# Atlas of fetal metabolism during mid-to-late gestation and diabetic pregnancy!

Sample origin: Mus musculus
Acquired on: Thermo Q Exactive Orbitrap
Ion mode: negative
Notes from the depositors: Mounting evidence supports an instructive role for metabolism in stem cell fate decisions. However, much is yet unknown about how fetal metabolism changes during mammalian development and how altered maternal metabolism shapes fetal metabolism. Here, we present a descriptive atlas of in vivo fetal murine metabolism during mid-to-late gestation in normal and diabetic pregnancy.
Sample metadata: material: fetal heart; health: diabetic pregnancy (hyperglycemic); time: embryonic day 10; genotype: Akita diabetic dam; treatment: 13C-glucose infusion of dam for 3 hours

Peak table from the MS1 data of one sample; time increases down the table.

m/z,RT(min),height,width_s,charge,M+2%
139.0062,8.04,4.2e4,35,-,-
156.0659,8.04,4.1e4,28,-,-
72.0079,8.04,3.4e4,25,-,-
286.0084,8.04,3.4e4,12,-,-
337.0636,8.04,3.1e4,25,-,-
219.0510,8.04,2.8e4,38,-,-
386.1308,8.04,2.1e4,12,-,-
469.1265,8.08,3.4e5,19,1,9
74.0236,8.08,3.0e5,22,-,-
146.0510,8.08,2.8e5,22,-,-
293.0994,8.08,2.6e5,22,1,16
152.0014,8.08,2.6e5,19,-,-
258.0387,8.08,2.3e5,15,-,-
175.0242,8.08,2.3e5,22,-,-
146.0372,8.08,1.5e5,25,-,-
146.0576,8.08,1.2e5,15,-,-
397.1150,8.08,8.0e4,15,-,-
357.1341,8.08,7.7e4,25,-,-
146.0356,8.08,7.5e4,25,-,-
301.1157,8.08,7.2e4,19,-,-
144.0659,8.08,6.2e4,38,-,-
189.0401,8.08,6.1e4,57,-,-
147.0947,8.08,5.7e4,15,-,-
96.9432,8.08,5.7e4,25,-,-
475.1479,8.08,5.1e4,32,-,-
292.0681,8.08,4.8e4,22,-,-
287.1012,8.08,4.6e4,22,-,-
282.0292,8.08,4.5e4,35,-,-
190.0355,8.08,4.3e4,54,-,-
244.1579,8.08,4.3e4,19,-,-
652.1930,8.08,4.3e4,15,-,-
637.1932,8.08,4.1e4,12,-,-
96.9715,8.08,4.0e4,12,-,-
94.9917,8.08,4.0e4,57,-,-
107.0443,8.08,3.8e4,15,-,-
182.9273,8.08,3.7e4,48,-,-
638.1618,8.08,3.6e4,12,-,-
286.1851,8.08,3.5e4,15,-,-
224.0828,8.08,3.5e4,151,-,-
96.9650,8.08,3.3e4,19,-,-
184.0012,8.08,3.0e4,29,-,-
250.0933,8.08,2.8e4,12,-,-
99.0072,8.08,2.4e4,35,-,-
171.0295,8.08,2.4e4,22,-,-
166.0285,8.13,3.3e5,19,-,-
315.0813,8.13,2.9e5,25,1,27
152.0110,8.13,2.5e5,22,-,-
156.0294,8.13,2.3e5,25,-,-
147.0423,8.13,2.1e5,22,-,-
659.2321,8.13,1.9e5,16,1,-
427.1254,8.13,1.8e5,16,-,-
476.1655,8.13,1.3e5,19,-,-
182.9556,8.13,1.1e5,73,-,-
228.0642,8.13,1.1e5,22,-,-
441.1049,8.13,1.0e5,16,-,-
95.9607,8.13,1.0e5,19,-,-
498.1485,8.13,9.2e4,19,1,-
477.1687,8.13,7.3e4,16,-,-
188.9621,8.13,6.8e4,22,-,-
695.2447,8.13,6.8e4,12,-,-
842.2983,8.13,5.8e4,13,-,-
681.2137,8.13,5.5e4,12,-,-
98.9728,8.13,5.1e4,22,-,-
202.0030,8.13,4.5e4,25,-,-
337.1288,8.13,4.4e4,22,-,-
213.0166,8.13,4.1e4,25,-,-
407.0896,8.13,3.8e4,16,-,-
266.0416,8.13,3.7e4,25,-,-
133.0170,8.13,3.7e4,51,-,-
96.0081,8.13,3.6e4,491,-,-
223.0282,8.13,3.5e4,28,-,-
245.0565,8.13,3.1e4,16,-,-
186.0253,8.13,2.9e4,25,-,-
134.0463,8.19,3.5e5,25,-,-
168.0272,8.19,3.1e5,25,-,-
146.0257,8.19,2.9e5,22,-,-
225.0645,8.19,2.4e5,22,-,-
146.0522,8.19,2.4e5,19,-,-
168.0424,8.19,1.6e5,22,-,-
294.0518,8.19,1.6e5,16,-,-
135.0390,8.19,1.5e5,13,-,-
351.0942,8.19,1.4e5,22,1,-
280.0360,8.19,1.3e5,19,-,-
200.0689,8.19,1.2e5,22,-,-
365.1251,8.19,8.3e4,19,-,-
244.0723,8.19,6.6e4,19,-,-
96.9935,8.19,6.6e4,16,-,-
244.0696,8.19,5.8e4,16,-,-
180.9516,8.19,5.3e4,35,-,-
534.1605,8.19,4.9e4,16,-,-
174.0073,8.19,4.8e4,22,-,-
244.0180,8.19,4.8e4,19,-,-
397.1300,8.19,4.4e4,22,-,-
548.1915,8.19,4.3e4,13,-,-
247.0937,8.19,4.1e4,28,-,-
112.0394,8.19,4.0e4,32,-,-
117.0547,8.19,3.9e4,70,-,-
226.0486,8.19,3.9e4,15,-,-
127.0392,8.19,3.0e4,29,-,-
331.0463,8.19,2.7e4,16,-,-
331.0554,8.19,2.6e4,12,-,-
283.0984,8.19,2.5e4,16,-,-
96.9553,8.19,2.4e4,13,-,-
152.0346,8.19,2.3e4,64,-,-
174.0877,8.24,3.5e5,19,-,-
174.0481,8.24,1.5e5,19,-,-
174.1002,8.24,1.5e5,16,-,-
131.0817,8.24,1.0e5,19,-,-
211.0245,8.24,9.2e4,28,-,-
174.0466,8.24,8.8e4,22,-,-
283.1053,8.24,6.4e4,19,-,-
645.2167,8.24,6.3e4,13,-,-
279.0837,8.24,6.1e4,13,-,-
462.1501,8.24,5.2e4,13,-,-
132.0374,8.24,4.8e4,26,-,-
343.1274,8.24,4.8e4,16,-,-
382.1008,8.24,4.6e4,16,-,-
272.0893,8.24,4.1e4,22,-,-
132.0067,8.24,4.1e4,23,-,-
427.0891,8.24,3.7e4,13,-,-
349.1207,8.24,2.8e4,25,-,-
77.0134,8.24,2.1e4,35,-,-
86.0236,8.24,2.0e4,61,-,-
158.0815,8.24,1.8e4,29,-,-
315.0964,8.30,3.7e5,16,1,-
301.0657,8.30,2.9e5,16,-,-
114.0187,8.30,2.8e5,23,1,-
132.0345,8.30,1.8e5,23,-,-
132.0707,8.30,1.7e5,29,-,-
334.1259,8.30,1.6e5,19,-,-
215.0324,8.30,1.5e5,19,-,-
302.0691,8.30,1.0e5,16,-,-
175.0373,8.30,7.7e4,19,-,-
132.0182,8.30,6.1e4,23,-,-
142.0501,8.30,5.3e4,111,-,-
303.0725,8.30,4.9e4,16,-,-
484.1322,8.30,4.4e4,13,-,-
343.0915,8.30,4.2e4,16,-,-
112.0156,8.30,3.7e4,19,-,-
105.0547,8.30,2.4e4,478,-,-
221.0666,8.30,2.4e4,28,-,-
162.0302,8.30,2.1e4,35,-,-
181.0138,8.35,2.6e5,38,-,-
159.0292,8.35,2.5e5,26,-,-
174.0639,8.35,1.2e5,19,-,-
133.0264,8.35,1.0e5,23,-,-
182.9883,8.35,1.0e5,63,-,-
337.0787,8.35,8.5e4,19,-,-
157.0136,8.35,7.4e4,55,-,-
265.0681,8.35,6.3e4,16,-,-
448.1340,8.35,5.4e4,13,-,-
279.0271,8.35,2.9e4,13,-,-
257.0436,8.35,2.4e4,13,-,-
193.0137,8.35,2.3e4,16,-,-
132.0239,8.41,2.4e5,22,-,-
300.0493,8.41,2.3e5,23,1,-
305.9959,8.41,1.3e5,19,-,-
474.1466,8.41,1.1e5,19,-,-
343.1182,8.41,1.0e5,19,1,-
289.0574,8.41,8.8e4,23,-,-
132.0227,8.41,7.5e4,29,-,-
132.0194,8.41,7.0e4,13,-,-
366.0681,8.41,6.9e4,19,-,-
191.0097,8.41,5.5e4,13,-,-
303.0238,8.41,4.4e4,13,-,-
384.0788,8.41,4.4e4,16,-,-
209.0127,8.41,4.2e4,22,-,-
278.0524,8.41,3.7e4,16,-,-
169.9853,8.41,3.7e4,13,-,-
184.0361,8.41,3.2e4,16,-,-
204.0048,8.41,3.2e4,32,-,-
182.0438,8.41,3.0e4,28,-,-
137.0236,8.41,2.6e4,29,-,-
211.0012,8.41,2.2e4,19,-,-
218.0305,8.41,2.2e4,29,-,-
250.0093,8.41,2.2e4,29,-,-
154.0114,8.46,3.3e5,19,1,-
235.9942,8.46,1.5e5,16,-,-
308.0991,8.46,1.4e5,19,1,-
132.0144,8.46,1.3e5,13,-,-
304.0445,8.46,1.2e5,16,-,-
214.0119,8.46,1.1e5,16,-,-
243.0987,8.46,7.9e4,16,-,-
264.0413,8.46,6.7e4,19,-,-
397.0787,8.46,5.9e4,13,-,-
206.0093,8.46,5.7e4,32,-,-
187.9875,8.46,5.6e4,19,-,-
346.0394,8.46,4.8e4,13,-,-
364.0501,8.46,4.3e4,13,-,-
326.0263,8.46,3.9e4,13,-,-
352.9973,8.46,3.9e4,16,-,-
428.0266,8.46,2.7e4,16,-,-
143.0117,8.46,2.1e4,35,-,-
184.9263,8.46,1.9e4,185,-,-
487.1002,8.51,2.3e5,19,1,-
158.9513,8.51,1.9e5,19,-,-
364.9853,8.51,1.1e5,35,-,-
280.1041,8.51,1.1e5,22,-,-
558.0646,8.51,1.0e5,19,-,-
186.0402,8.51,9.7e4,19,-,-
